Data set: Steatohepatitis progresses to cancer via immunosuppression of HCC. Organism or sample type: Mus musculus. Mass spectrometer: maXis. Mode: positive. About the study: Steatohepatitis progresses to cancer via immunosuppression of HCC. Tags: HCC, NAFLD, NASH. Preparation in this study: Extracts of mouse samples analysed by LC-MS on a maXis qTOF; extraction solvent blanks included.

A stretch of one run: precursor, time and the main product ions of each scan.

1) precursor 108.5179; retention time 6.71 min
m/z|intensité
86.004|24.8
87.005|100.0
96.008|37.2
99.941|14.7

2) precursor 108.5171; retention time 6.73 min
m/z|intensité
86.904|20.3
87.005|100.0
95.012|21.5
96.010|51.3
97.014|24.0

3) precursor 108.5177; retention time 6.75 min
m/z|intensité
86.006|15.5
87.005|89.6
95.012|14.5
96.010|100.0
99.012|13.0

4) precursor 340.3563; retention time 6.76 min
m/z|intensité
81.073|2.3
101.065|2.3
125.097|2.2
184.206|2.3
186.225|3.0
200.198|3.0
309.142|2.3
319.768|2.4
321.243|2.5
340.357|100.0

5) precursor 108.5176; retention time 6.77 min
m/z|intensité
82.997|26.7
86.007|29.7
87.002|46.5
96.010|100.0
97.024|27.7
98.013|28.7
105.013|34.6

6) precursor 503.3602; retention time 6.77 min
m/z|intensité
126.022|6.2
135.112|6.7
170.094|25.1
241.131|13.6
484.247|6.6
484.304|7.2
500.303|6.6
501.283|7.0
501.311|9.6
503.359|100.0

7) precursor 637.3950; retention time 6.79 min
m/z|intensité
165.092|100.0
166.095|17.9
394.192|5.2
427.353|5.0
429.376|5.5
443.353|9.4
461.365|18.5
462.366|5.5
634.359|14.4
635.361|15.0

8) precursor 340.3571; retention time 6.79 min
m/z|intensité
186.227|5.4
200.201|12.6
274.711|3.4
309.170|4.9
309.337|4.6
321.186|4.7
322.176|4.7
324.254|3.2
333.172|3.5
340.358|100.0

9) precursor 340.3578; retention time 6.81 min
m/z|intensité
165.095|3.5
186.224|3.3
190.229|3.2
200.203|3.4
201.203|6.0
310.156|4.7
331.188|7.9
331.691|4.6
338.237|3.9
340.357|100.0

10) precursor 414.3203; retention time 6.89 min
m/z|intensité
81.070|16.6
119.086|33.9
121.100|25.4
130.049|19.1
159.118|16.0
255.210|16.6
399.325|28.2
412.269|16.0
412.313|33.5
414.320|100.0

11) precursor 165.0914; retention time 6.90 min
m/z|intensité
84.958|10.3
107.056|6.6
119.090|5.0
120.081|10.3
137.097|8.9
138.102|5.5
144.000|5.5
152.078|6.9
162.008|6.9
165.092|100.0

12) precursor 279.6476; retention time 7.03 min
m/z|intensité
81.071|70.2
83.085|44.0
125.000|83.3
139.031|40.5
184.074|78.6
199.968|40.5
210.157|42.8
239.092|39.3
240.099|70.2
252.272|100.0

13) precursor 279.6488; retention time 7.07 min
m/z|intensité
145.061|53.3
154.935|43.5
161.139|43.5
184.072|56.5
190.963|45.2
198.970|54.8
219.167|51.6
240.098|100.0
240.125|51.6
245.241|62.9

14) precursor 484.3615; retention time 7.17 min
m/z|intensité
85.027|8.6
104.106|7.3
119.085|3.6
121.103|4.2
135.116|3.9
184.074|13.2
277.217|8.3
464.284|6.9
482.320|20.4
484.363|100.0

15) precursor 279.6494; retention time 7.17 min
m/z|intensité
116.069|32.4
126.005|31.5
167.046|51.4
180.954|54.9
184.075|100.0
196.938|33.3
220.152|34.2
228.983|36.9
240.059|36.0
267.177|34.2

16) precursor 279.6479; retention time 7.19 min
m/z|intensité
81.070|71.0
104.108|50.0
146.979|44.7
149.100|73.7
161.132|43.4
167.045|48.7
185.072|64.5
218.112|48.7
250.105|42.1
261.223|100.0

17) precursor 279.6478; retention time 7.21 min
m/z|intensité
79.932|45.6
86.069|64.7
95.085|66.2
139.114|54.4
159.118|52.9
184.069|100.0
216.978|85.3
240.093|54.4
244.030|45.6
248.157|54.4

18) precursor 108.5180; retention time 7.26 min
m/z|intensité
87.003|100.0
96.009|64.1
98.015|22.1

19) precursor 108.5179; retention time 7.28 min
m/z|intensité
87.006|100.0
90.062|31.1
96.009|96.1
98.006|30.1
104.926|13.6
105.014|30.1

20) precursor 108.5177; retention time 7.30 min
m/z|intensité
87.005|36.7
96.010|100.0
99.948|13.3
104.016|14.4

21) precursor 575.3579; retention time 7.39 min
m/z|intensité
126.022|26.1
141.017|37.0
313.271|29.5
383.330|79.5
384.328|29.0
399.324|100.0
400.328|30.4
401.340|51.0
573.346|23.9
575.355|98.5

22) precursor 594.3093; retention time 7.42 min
m/z|intensité
126.022|20.4
169.085|10.0
197.081|100.0
198.089|10.2
219.174|9.8
263.131|14.0
576.324|10.3
591.398|13.1
592.350|10.7
594.308|58.1

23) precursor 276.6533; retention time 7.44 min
m/z|intensité
85.098|100.0
95.086|53.7
109.102|66.7
123.116|100.0
137.135|70.4
176.007|51.9
186.066|53.7
217.083|53.7
253.143|55.6
259.116|61.1

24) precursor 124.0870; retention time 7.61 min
m/z|intensité
101.008|5.6
115.962|9.3
124.087|100.0

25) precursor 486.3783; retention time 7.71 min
m/z|intensité
85.027|11.2
104.106|7.7
121.103|4.9
123.120|5.4
313.274|61.3
314.276|12.6
315.256|7.2
483.369|12.5
484.360|6.7
486.380|100.0

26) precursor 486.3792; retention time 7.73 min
m/z|intensité
104.106|7.8
313.274|75.1
314.277|14.7
315.251|5.4
353.268|6.4
449.272|6.3
450.269|5.3
483.366|11.8
484.362|15.8
486.378|100.0

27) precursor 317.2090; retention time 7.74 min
m/z|intensité
85.102|15.1
86.096|14.7
129.065|15.1
147.134|18.3
154.987|13.8
273.774|14.2
299.320|13.8
308.672|14.2
315.193|21.1
317.207|100.0

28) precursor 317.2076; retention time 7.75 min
m/z|intensité
111.112|9.0
120.018|12.0
133.097|8.4
159.083|9.5
171.082|10.9
187.077|13.7
219.143|9.0
241.102|10.4
278.732|8.1
317.207|100.0

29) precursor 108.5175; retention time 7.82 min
m/z|intensité
86.011|17.1
87.005|100.0
95.011|24.3
96.009|96.0
99.952|15.8
104.975|21.1
105.012|19.7

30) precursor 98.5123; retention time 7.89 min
m/z|intensité
87.004|62.4
96.008|100.0
97.011|21.2

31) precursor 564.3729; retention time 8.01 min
m/z|intensité
201.165|29.3
245.192|28.9
259.204|29.7
367.335|23.3
385.348|20.7
439.359|20.7
546.369|31.9
561.350|23.7
562.353|31.0
564.368|100.0

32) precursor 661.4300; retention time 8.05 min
m/z|intensité
121.101|8.6
229.156|100.0
230.158|21.5
330.174|16.6
337.274|10.6
358.214|9.4
411.326|8.3
483.379|16.7
659.407|23.6
661.430|49.6

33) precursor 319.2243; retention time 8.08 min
m/z|intensité
145.098|17.4
256.120|10.2
276.151|9.6
276.171|11.5
287.090|10.9
293.178|12.7
295.136|9.9
306.667|10.2
317.204|27.0
319.222|100.0

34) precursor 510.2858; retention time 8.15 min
m/z|intensité
104.111|8.6
147.119|8.5
184.073|11.8
237.088|19.1
339.289|35.7
347.258|20.9
507.348|17.8
508.266|7.9
508.370|16.3
510.284|100.0

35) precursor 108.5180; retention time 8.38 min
m/z|intensité
83.425|4.6
87.003|32.6
96.007|40.2
98.513|100.0
98.951|10.7
100.252|7.7

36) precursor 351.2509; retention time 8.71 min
m/z|intensité
144.983|15.4
243.219|15.4
264.268|20.3
318.722|23.6
322.175|14.6
331.185|31.3
331.677|22.4
349.237|23.6
349.324|16.7
351.249|100.0

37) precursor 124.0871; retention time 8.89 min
m/z|intensité
123.054|7.7
123.092|7.2
123.118|20.4
123.957|9.8
124.039|22.6
124.087|100.0

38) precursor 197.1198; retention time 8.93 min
m/z|intensité
81.069|31.9
82.074|17.7
119.044|15.9
127.116|15.5
131.002|24.8
149.013|100.0
149.127|17.7
164.153|13.3
167.024|86.3
197.120|27.0

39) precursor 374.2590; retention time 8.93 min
m/z|intensité
81.069|12.0
95.085|10.8
131.003|16.5
149.010|8.8
167.024|7.9
206.130|9.5
263.238|11.4
337.209|33.3
355.205|7.9
374.261|100.0

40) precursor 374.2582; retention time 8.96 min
m/z|intensité
109.102|7.1
121.098|8.6
131.002|7.3
149.010|13.0
167.021|8.5
245.229|13.4
263.236|13.6
337.205|31.3
337.270|8.1
374.262|100.0

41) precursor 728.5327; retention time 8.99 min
m/z|intensité
206.126|10.4
243.145|11.8
337.205|13.2
374.259|84.0
374.760|31.9
377.267|100.0
378.269|21.8
551.397|35.7
551.897|27.0
725.457|8.4

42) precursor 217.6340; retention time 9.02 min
m/z|intensité
84.045|12.5
123.123|15.4
131.001|57.3
149.013|68.1
162.131|13.3
167.024|91.3
192.117|13.3
197.117|39.8
206.127|100.0
215.124|13.3

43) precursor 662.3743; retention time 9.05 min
m/z|intensité
126.022|10.2
149.130|10.2
197.080|100.0
213.122|9.3
237.109|19.6
266.083|9.9
337.274|14.3
415.354|10.6
536.358|9.1
659.422|11.0

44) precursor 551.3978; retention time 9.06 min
m/z|intensité
206.126|10.0
243.145|7.8
337.206|31.1
338.211|6.6
374.258|100.0
374.760|34.3
375.262|11.6
375.763|7.8
549.361|5.9
551.393|26.7

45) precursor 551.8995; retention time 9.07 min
m/z|intensité
197.120|6.5
206.124|5.4
243.142|5.4
319.191|5.0
337.204|15.3
338.208|6.2
374.260|100.0
374.761|32.7
375.261|9.5
550.388|4.6

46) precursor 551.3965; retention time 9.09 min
m/z|intensité
167.025|7.0
197.120|14.6
319.195|10.5
337.206|38.2
374.258|100.0
374.759|59.1
375.259|13.7
376.253|8.3
549.374|14.5
551.396|17.9

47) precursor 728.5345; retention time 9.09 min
m/z|intensité
206.125|5.2
337.206|20.8
374.259|100.0
374.759|40.7
375.264|14.6
377.266|82.0
378.270|12.5
551.397|52.2
551.897|41.2
552.402|16.9

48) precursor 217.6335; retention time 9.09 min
m/z|intensité
95.083|11.6
107.084|7.5
131.004|17.3
149.011|28.5
167.023|26.1
197.119|66.0
197.869|8.3
198.122|5.7
206.125|100.0
215.102|6.1

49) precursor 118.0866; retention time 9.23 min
m/z|intensité
116.976|7.3
117.075|17.7
117.961|8.3
118.086|100.0
118.146|4.2

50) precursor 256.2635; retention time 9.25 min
m/z|intensité
143.975|5.0
157.052|7.7
161.076|6.1
186.106|5.8
186.929|4.4
202.091|10.8
214.095|3.9
214.910|7.2
221.089|9.9
256.267|100.0

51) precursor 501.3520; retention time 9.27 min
m/z|intensité
133.104|6.7
179.148|7.5
235.173|7.0
279.161|7.5
451.313|7.5
498.353|9.4
499.284|9.6
499.340|13.5
499.371|19.5
501.352|100.0

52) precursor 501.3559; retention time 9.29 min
m/z|intensité
189.124|7.6
209.115|7.4
213.167|9.3
279.155|8.4
303.223|10.1
317.210|8.0
499.302|15.2
499.339|27.6
499.374|34.2
501.353|100.0

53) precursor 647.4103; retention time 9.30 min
m/z|intensité
317.207|14.9
471.384|50.5
472.383|26.4
473.371|11.1
524.396|11.7
644.328|12.5
644.466|11.1
645.392|38.9
645.433|48.1
647.416|100.0

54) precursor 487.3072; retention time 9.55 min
m/z|intensité
81.069|11.5
119.085|11.9
182.053|11.1
191.071|11.3
197.081|100.0
223.095|13.9
237.111|16.9
484.379|11.3
485.117|12.4
485.322|31.0

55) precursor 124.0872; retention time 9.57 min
m/z|intensité
123.056|33.2
123.092|16.6
124.041|61.0
124.068|10.0
124.088|100.0

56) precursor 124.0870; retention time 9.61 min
m/z|intensité
82.065|6.7
124.088|100.0

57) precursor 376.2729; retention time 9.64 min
m/z|intensité
112.029|14.8
155.009|9.1
244.157|8.4
265.254|13.3
339.221|15.3
339.278|11.4
340.223|8.4
357.233|11.0
357.293|16.6
376.271|100.0

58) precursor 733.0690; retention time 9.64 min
m/z|intensité
244.153|7.4
339.222|4.2
375.263|3.2
376.274|23.5
376.778|8.4
379.282|100.0
380.283|18.2
554.421|18.4
554.922|11.2
555.416|3.8

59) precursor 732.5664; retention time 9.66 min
m/z|intensité
184.076|4.7
244.152|7.5
376.275|29.2
376.770|9.4
377.272|5.0
379.282|100.0
380.284|19.9
554.422|15.8
554.921|15.4
555.421|5.2

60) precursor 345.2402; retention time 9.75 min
m/z|intensité
124.117|5.6
135.077|5.2
175.012|6.4
197.121|5.8
199.054|5.2
221.161|5.0
283.208|5.8
343.191|5.2
343.701|9.2
345.240|100.0
